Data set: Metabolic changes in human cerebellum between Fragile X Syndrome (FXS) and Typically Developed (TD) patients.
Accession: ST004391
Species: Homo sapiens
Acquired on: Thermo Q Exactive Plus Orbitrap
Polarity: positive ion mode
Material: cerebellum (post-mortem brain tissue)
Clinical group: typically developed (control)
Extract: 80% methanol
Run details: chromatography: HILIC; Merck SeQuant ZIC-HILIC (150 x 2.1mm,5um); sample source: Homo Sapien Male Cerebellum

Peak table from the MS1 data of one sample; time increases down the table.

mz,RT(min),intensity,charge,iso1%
810.752,3.01,2.7e4,-,-
122.086,3.01,2.7e4,-,-
298.042,3.01,2.6e4,-,-
155.047,3.01,2.4e4,-,-
285.335,3.01,2.3e4,-,-
201.123,3.01,2.1e4,-,-
294.207,3.01,2.1e4,-,-
464.031,3.03,1.3e5,1,25
357.007,3.03,4.2e4,-,-
824.768,3.03,3.8e4,-,-
533.442,3.03,3.8e4,-,-
297.058,3.03,3.5e4,-,-
358.207,3.03,3.4e4,-,-
522.597,3.03,3.2e4,-,-
469.025,3.03,3.1e4,-,-
533.540,3.03,3.0e4,-,-
258.170,3.03,2.8e4,-,-
355.011,3.05,7.4e4,-,-
146.063,3.05,5.6e4,-,-
104.053,3.05,5.1e4,-,-
150.113,3.05,2.5e4,-,-
760.220,3.05,2.3e4,-,-
237.127,3.08,5.9e4,-,-
112.018,3.08,3.8e4,-,-
98.060,3.08,3.1e4,-,-
216.123,3.08,3.0e4,-,-
84.064,3.08,2.4e4,-,-
156.042,3.10,1.3e5,-,-
206.025,3.10,1.1e5,-,-
130.050,3.10,6.9e4,-,-
156.158,3.10,3.3e4,-,-
186.197,3.10,2.1e4,-,-
190.050,3.13,8.9e4,-,-
79.042,3.13,3.7e4,-,-
105.074,3.13,3.3e4,-,-
316.212,3.13,3.3e4,-,-
106.053,3.13,3.2e4,-,-
853.803,3.13,3.1e4,-,-
84.045,3.13,3.0e4,-,-
287.100,3.13,3.0e4,-,-
392.287,3.13,2.3e4,-,-
294.227,3.13,2.1e4,-,-
144.066,3.15,3.0e5,1,10
123.050,3.15,2.5e5,-,-
88.022,3.15,2.3e5,-,-
79.022,3.15,2.1e5,-,-
277.118,3.15,9.9e4,-,-
123.040,3.15,9.3e4,-,-
123.048,3.15,7.9e4,-,-
124.087,3.15,4.8e4,-,-
133.032,3.15,4.5e4,-,-
322.176,3.15,4.2e4,-,-
144.102,3.15,3.7e4,-,-
200.237,3.15,2.9e4,-,-
182.190,3.15,2.8e4,-,-
666.468,3.15,2.7e4,-,-
150.091,3.15,2.1e4,-,-
148.043,3.18,2.4e5,-,-
80.050,3.18,1.6e5,-,-
119.061,3.18,1.1e5,-,-
204.069,3.18,1.1e5,-,-
164.082,3.18,9.6e4,-,-
134.081,3.18,4.5e4,-,-
225.196,3.18,4.2e4,-,-
186.222,3.18,3.5e4,-,-
95.086,3.18,3.3e4,-,-
91.095,3.18,2.9e4,-,-
206.083,3.18,2.8e4,-,-
136.076,3.18,2.6e4,-,-
198.149,3.18,2.5e4,-,-
100.051,3.18,2.1e4,-,-
96.045,3.20,6.9e4,-,-
218.175,3.20,4.4e4,-,-
512.415,3.20,3.5e4,-,-
270.155,3.20,3.3e4,-,-
157.984,3.20,2.8e4,-,-
227.175,3.20,2.7e4,-,-
185.184,3.20,2.6e4,-,-
302.196,3.20,2.5e4,-,-
172.156,3.20,2.2e4,-,-
126.103,3.23,3.5e4,-,-
194.065,3.23,3.2e4,-,-
154.134,3.23,3.0e4,-,-
297.242,3.23,2.5e4,-,-
131.997,3.23,2.5e4,-,-
310.176,3.25,1.9e5,1,22
123.049,3.25,1.0e5,-,-
235.119,3.25,4.2e4,-,-
292.165,3.25,3.3e4,-,-
334.172,3.25,2.9e4,-,-
697.652,3.25,2.6e4,-,-
96.064,3.25,2.5e4,-,-
200.165,3.25,2.2e4,-,-
127.073,3.25,2.1e4,-,-
300.202,3.25,1.9e4,-,-
247.108,3.27,6.1e4,-,-
154.050,3.27,3.7e4,-,-
73.077,3.27,3.6e4,-,-
332.331,3.27,2.8e4,-,-
685.203,3.27,2.7e4,-,-
186.149,3.27,2.5e4,-,-
97.040,3.27,2.5e4,-,-
610.576,3.27,2.5e4,-,-
505.509,3.27,2.3e4,-,-
308.280,3.27,2.2e4,-,-
178.123,3.30,2.5e5,1,17
127.087,3.30,6.8e4,-,-
170.118,3.30,6.1e4,-,-
267.134,3.30,6.1e4,-,-
167.093,3.30,3.3e4,-,-
272.258,3.30,3.2e4,-,-
136.039,3.30,3.2e4,-,-
252.048,3.30,3.0e4,-,-
259.108,3.30,2.9e4,-,-
274.092,3.30,2.4e4,-,-
242.284,3.30,2.3e4,-,-
150.078,3.32,7.5e4,-,-
120.102,3.32,5.3e4,-,-
124.087,3.32,5.1e4,-,-
103.087,3.32,3.6e4,-,-
639.611,3.32,2.3e4,-,-
187.097,3.32,2.1e4,-,-
286.212,3.35,2.6e4,-,-
392.287,3.35,2.4e4,-,-
117.066,3.35,2.0e4,-,-
172.097,3.37,2.6e5,-,-
131.016,3.37,3.9e4,-,-
122.086,3.37,2.6e4,-,-
168.123,3.37,2.3e4,-,-
760.219,3.37,2.2e4,-,-
263.139,3.40,1.3e5,-,-
250.093,3.40,1.1e5,-,-
176.038,3.40,6.6e4,-,-
322.143,3.40,6.5e4,-,-
85.011,3.40,3.9e4,-,-
219.174,3.40,2.8e4,-,-
211.200,3.40,2.6e4,-,-
83.050,3.40,2.4e4,-,-
223.108,3.42,2.3e5,1,16
163.042,3.42,1.1e5,-,-
205.064,3.42,5.3e4,-,-
253.128,3.42,3.4e4,-,-
262.074,3.42,2.9e4,-,-
89.060,3.42,2.8e4,-,-
162.907,3.42,2.5e4,-,-
232.027,3.42,2.5e4,-,-
120.081,3.44,5.6e4,-,-
188.092,3.44,5.2e4,-,-
363.223,3.44,3.4e4,-,-
182.190,3.44,3.2e4,-,-
152.107,3.44,3.0e4,-,-
246.157,3.44,3.0e4,-,-
153.091,3.44,2.8e4,-,-
171.142,3.44,2.0e4,-,-
124.087,3.47,4.6e4,-,-
145.097,3.47,4.3e4,-,-
102.038,3.47,4.0e4,-,-
279.101,3.47,3.8e4,-,-
881.834,3.47,2.7e4,-,-
512.415,3.47,2.5e4,-,-
107.967,3.47,2.1e4,-,-
150.007,3.47,2.1e4,-,-
107.049,3.47,1.9e4,-,-
299.081,3.49,1.1e5,-,-
132.048,3.49,7.7e4,-,-
105.111,3.49,5.5e4,-,-
143.118,3.49,2.8e4,-,-
796.736,3.49,2.8e4,-,-
180.159,3.49,2.7e4,-,-
669.621,3.49,2.3e4,-,-
208.133,3.49,2.1e4,-,-
154.134,3.49,2.1e4,-,-
326.207,3.49,1.8e4,-,-
128.082,3.52,3.3e5,-,-
344.138,3.52,3.6e4,-,-
113.112,3.52,2.7e4,-,-
115.095,3.52,2.5e4,-,-
139.087,3.52,2.1e4,-,-
138.091,3.52,2.1e4,-,-
153.102,3.52,2.0e4,-,-
164.136,3.52,2.0e4,-,-
124.087,3.54,4.7e4,-,-
169.097,3.54,2.6e4,-,-
164.067,3.54,1.9e4,-,-
223.169,3.54,1.9e4,-,-
850.783,3.54,1.8e4,-,-
150.058,3.57,1.7e5,-,-
229.118,3.57,2.8e4,-,-
167.107,3.57,2.6e4,-,-
206.083,3.57,2.5e4,-,-
302.196,3.59,2.8e4,-,-
536.165,3.59,2.5e4,-,-
114.055,3.59,2.1e4,-,-
158.173,3.62,4.5e4,-,-
187.144,3.62,2.2e4,-,-
236.095,3.62,1.9e4,-,-
122.086,3.64,3.2e4,-,-
119.126,3.64,2.2e4,-,-
134.081,3.66,5.5e4,-,-
186.197,3.66,3.0e4,-,-
838.784,3.66,2.7e4,-,-
825.772,3.66,2.4e4,-,-
810.752,3.66,2.3e4,-,-
97.040,3.66,2.2e4,-,-
89.073,3.69,2.8e4,-,-
137.025,3.69,2.5e4,-,-
697.652,3.69,2.4e4,-,-
522.597,3.69,2.4e4,-,-
155.047,3.69,2.4e4,-,-
198.185,3.69,2.0e4,-,-
211.169,3.69,1.9e4,-,-
852.799,3.71,4.2e4,-,-
165.102,3.71,2.2e4,-,-
610.576,3.71,2.2e4,-,-
200.013,3.71,2.0e4,-,-
149.096,3.71,1.8e4,-,-
137.046,3.74,2.0e5,-,-
281.149,3.74,5.5e4,-,-
908.862,3.74,4.5e4,-,-
370.233,3.74,2.6e4,-,-
316.175,3.74,2.6e4,-,-
377.229,3.74,2.1e4,-,-
212.118,3.74,2.1e4,-,-
255.195,3.74,1.9e4,-,-
121.040,3.76,5.7e4,-,-
134.081,3.76,4.7e4,-,-
290.269,3.76,2.8e4,-,-
172.146,3.76,2.7e4,-,-
303.145,3.76,2.5e4,-,-
108.081,3.76,2.2e4,-,-
139.087,3.76,2.2e4,-,-
84.064,3.76,2.2e4,-,-
417.314,3.76,1.7e4,-,-
121.051,3.79,3.4e5,-,-
152.071,3.79,1.7e5,-,-
286.103,3.79,1.0e5,-,-
244.154,3.79,6.5e4,-,-
340.267,3.79,3.9e4,-,-
512.415,3.79,3.3e4,-,-
134.060,3.79,3.3e4,-,-
216.123,3.79,2.8e4,-,-
258.243,3.79,1.8e4,-,-
142.086,3.81,2.9e5,1,10
515.413,3.81,3.6e4,-,-
353.207,3.81,3.4e4,-,-
195.088,3.81,2.9e4,-,-
622.442,3.81,2.1e4,-,-
160.097,3.84,5.6e4,-,-
112.051,3.84,5.5e4,-,-
909.865,3.84,3.1e4,-,-
639.611,3.84,2.6e4,-,-
115.095,3.84,2.5e4,-,-
328.161,3.84,2.3e4,-,-
297.242,3.84,2.0e4,-,-
565.566,3.84,2.0e4,-,-
154.061,3.86,9.9e4,-,-
294.145,3.86,6.0e4,-,-
91.095,3.86,2.8e4,-,-
183.102,3.86,2.0e4,-,-
212.165,3.86,1.8e4,-,-
83.061,3.88,3.5e5,-,-
522.597,3.88,2.8e4,-,-
433.254,3.88,2.1e4,-,-
304.300,3.88,1.9e4,-,-
242.284,3.88,1.9e4,-,-
150.055,3.91,1.2e5,-,-
520.313,3.91,4.7e4,-,-
98.072,3.91,3.8e4,-,-
113.104,3.91,3.6e4,-,-
174.112,3.91,3.2e4,-,-
190.050,3.91,2.7e4,-,-
107.967,3.91,2.4e4,-,-
96.064,3.91,2.4e4,-,-
231.134,3.91,2.3e4,-,-
280.097,3.91,1.8e4,-,-
168.066,3.93,1.7e5,-,-
377.145,3.93,1.1e5,1,19
253.118,3.93,9.8e4,-,-
215.154,3.93,8.8e4,-,-
183.186,3.93,4.1e4,-,-
156.158,3.93,3.5e4,-,-
294.227,3.93,2.1e4,-,-
242.175,3.93,2.0e4,-,-
283.104,3.96,2.2e5,1,14
313.134,3.96,6.3e4,-,-
124.087,3.96,5.3e4,-,-
120.066,3.96,3.8e4,-,-
124.039,3.96,3.6e4,-,-
140.082,3.96,3.1e4,-,-
238.107,3.96,2.7e4,-,-
165.102,3.96,2.4e4,-,-
133.064,3.96,2.3e4,-,-
192.138,3.96,1.9e4,-,-
154.098,3.96,1.7e4,-,-
240.102,3.98,2.0e5,1,21
193.095,3.98,3.4e4,-,-
234.159,3.98,3.2e4,-,-
200.165,3.98,2.9e4,-,-
796.540,3.98,2.6e4,-,-
256.176,3.98,2.6e4,-,-
173.165,3.98,2.4e4,-,-
138.091,3.98,2.4e4,-,-
669.621,3.98,2.2e4,-,-
236.073,3.98,2.1e4,-,-
221.096,4.01,5.5e4,-,-
172.146,4.01,3.2e4,-,-
126.991,4.01,2.7e4,-,-
141.983,4.01,2.7e4,-,-
267.174,4.03,8.0e4,-,-
113.035,4.03,7.8e4,-,-
211.105,4.03,4.4e4,-,-
215.094,4.03,3.9e4,-,-
172.112,4.03,2.6e4,-,-
209.069,4.03,2.5e4,-,-
247.144,4.05,1.2e5,-,-
200.238,4.05,2.7e4,-,-
417.314,4.05,2.6e4,-,-
440.242,4.05,2.6e4,-,-
246.134,4.05,2.5e4,-,-
211.169,4.05,2.3e4,-,-
357.213,4.05,1.7e4,-,-
180.088,4.08,1.4e5,-,-
254.102,4.08,3.4e4,-,-
188.071,4.08,3.0e4,-,-
223.119,4.08,2.4e4,-,-
188.107,4.08,2.3e4,-,-
150.113,4.10,1.4e5,-,-
423.260,4.10,6.2e4,-,-
212.106,4.10,5.0e4,-,-
162.907,4.10,3.0e4,-,-
122.078,4.10,2.9e4,-,-
242.113,4.10,2.4e4,-,-
182.190,4.10,2.4e4,-,-
227.102,4.13,5.9e4,-,-
209.102,4.13,4.3e4,-,-
103.087,4.13,3.0e4,-,-
151.087,4.13,2.5e4,-,-
89.073,4.13,2.4e4,-,-
200.013,4.15,2.4e4,-,-
297.243,4.15,2.2e4,-,-
152.107,4.15,2.0e4,-,-
154.123,4.15,1.8e4,-,-
236.092,4.18,1.2e5,-,-
280.129,4.18,6.7e4,-,-
168.102,4.18,2.8e4,-,-
89.060,4.18,2.5e4,-,-
269.161,4.20,3.1e5,1,13
146.980,4.20,2.6e5,-,-
124.087,4.20,7.6e4,-,-
326.207,4.20,4.2e4,-,-
295.069,4.20,4.0e4,-,-
131.997,4.20,3.2e4,-,-
278.248,4.20,3.1e4,-,-
150.027,4.20,2.6e4,-,-
219.175,4.20,2.5e4,-,-
133.101,4.20,1.9e4,-,-
185.117,4.20,1.7e4,-,-
289.033,4.23,7.0e4,-,-
134.081,4.23,4.5e4,-,-
110.072,4.23,4.4e4,-,-
286.139,4.23,3.6e4,-,-
685.202,4.23,2.9e4,-,-
479.192,4.23,2.9e4,-,-
370.233,4.23,2.5e4,-,-
115.095,4.23,2.3e4,-,-
138.055,4.23,2.0e4,-,-
296.135,4.25,3.3e5,1,13
273.059,4.25,6.1e4,-,-
214.144,4.25,4.8e4,-,-
372.151,4.25,3.8e4,-,-
234.185,4.25,3.1e4,-,-
290.269,4.25,3.0e4,-,-
182.009,4.25,2.8e4,-,-
118.069,4.25,2.4e4,-,-
129.102,4.27,2.7e5,-,-
125.071,4.27,1.8e5,-,-
169.097,4.27,1.3e5,-,-
302.171,4.27,1.2e5,1,17
176.038,4.27,9.5e4,-,-
162.058,4.27,4.6e4,-,-
257.135,4.27,3.5e4,-,-
214.180,4.27,2.9e4,-,-
167.107,4.27,2.1e4,-,-
124.087,4.30,5.8e4,-,-
286.176,4.30,2.7e4,-,-
272.258,4.30,2.6e4,-,-
274.140,4.30,2.5e4,-,-
208.133,4.30,2.5e4,-,-
258.110,4.32,2.0e5,-,-
289.139,4.32,1.8e5,-,-
178.053,4.32,1.4e5,-,-
187.108,4.32,1.1e5,-,-
513.219,4.32,1.0e5,-,-
240.086,4.32,6.7e4,-,-
378.187,4.32,4.2e4,-,-
203.103,4.32,3.9e4,-,-
345.213,4.32,3.8e4,-,-
287.081,4.32,3.8e4,-,-
122.077,4.32,3.6e4,-,-
264.143,4.32,3.0e4,-,-
